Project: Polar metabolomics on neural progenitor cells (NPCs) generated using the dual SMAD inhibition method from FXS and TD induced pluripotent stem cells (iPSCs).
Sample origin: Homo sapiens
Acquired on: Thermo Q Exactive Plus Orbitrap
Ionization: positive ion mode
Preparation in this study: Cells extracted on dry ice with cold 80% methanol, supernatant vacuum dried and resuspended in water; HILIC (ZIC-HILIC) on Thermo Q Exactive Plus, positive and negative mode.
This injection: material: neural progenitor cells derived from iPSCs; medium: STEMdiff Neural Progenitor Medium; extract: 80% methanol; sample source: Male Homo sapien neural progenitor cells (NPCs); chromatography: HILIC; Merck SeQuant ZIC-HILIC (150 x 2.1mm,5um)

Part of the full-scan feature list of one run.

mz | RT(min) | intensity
196.078 | 3.70 | 3.2e5
137.046 | 3.70 | 1.8e5
273.059 | 3.70 | 7.7e4
264.196 | 3.70 | 4.3e4
233.113 | 3.73 | 8.4e4
171.078 | 3.73 | 8.2e4
195.081 | 3.73 | 7.2e4
147.076 | 3.73 | 6.4e4
154.061 | 3.73 | 5.8e4
115.095 | 3.73 | 4.7e4
128.954 | 3.75 | 5.9e5
274.055 | 3.75 | 2.5e5
103.076 | 3.75 | 8.5e4
338.341 | 3.75 | 6.6e4
167.118 | 3.75 | 5.8e4
208.100 | 3.75 | 4.7e4
223.173 | 3.75 | 4.7e4
111.044 | 3.75 | 4.5e4
122.071 | 3.77 | 6.4e5
194.118 | 3.77 | 3.0e5
144.927 | 3.77 | 1.6e5
136.112 | 3.77 | 8.4e4
187.098 | 3.77 | 7.4e4
178.098 | 3.77 | 7.0e4
173.082 | 3.77 | 6.1e4
204.087 | 3.77 | 4.9e4
194.154 | 3.77 | 4.1e4
213.094 | 3.77 | 3.9e4
137.065 | 3.77 | 3.8e4
226.118 | 3.77 | 3.8e4
124.087 | 3.80 | 6.3e5
113.071 | 3.80 | 3.8e5
107.061 | 3.80 | 2.3e5
145.097 | 3.80 | 1.9e5
242.284 | 3.80 | 1.7e5
214.253 | 3.80 | 1.6e5
159.100 | 3.80 | 1.3e5
162.103 | 3.80 | 8.5e4
178.035 | 3.80 | 7.6e4
198.112 | 3.80 | 6.4e4
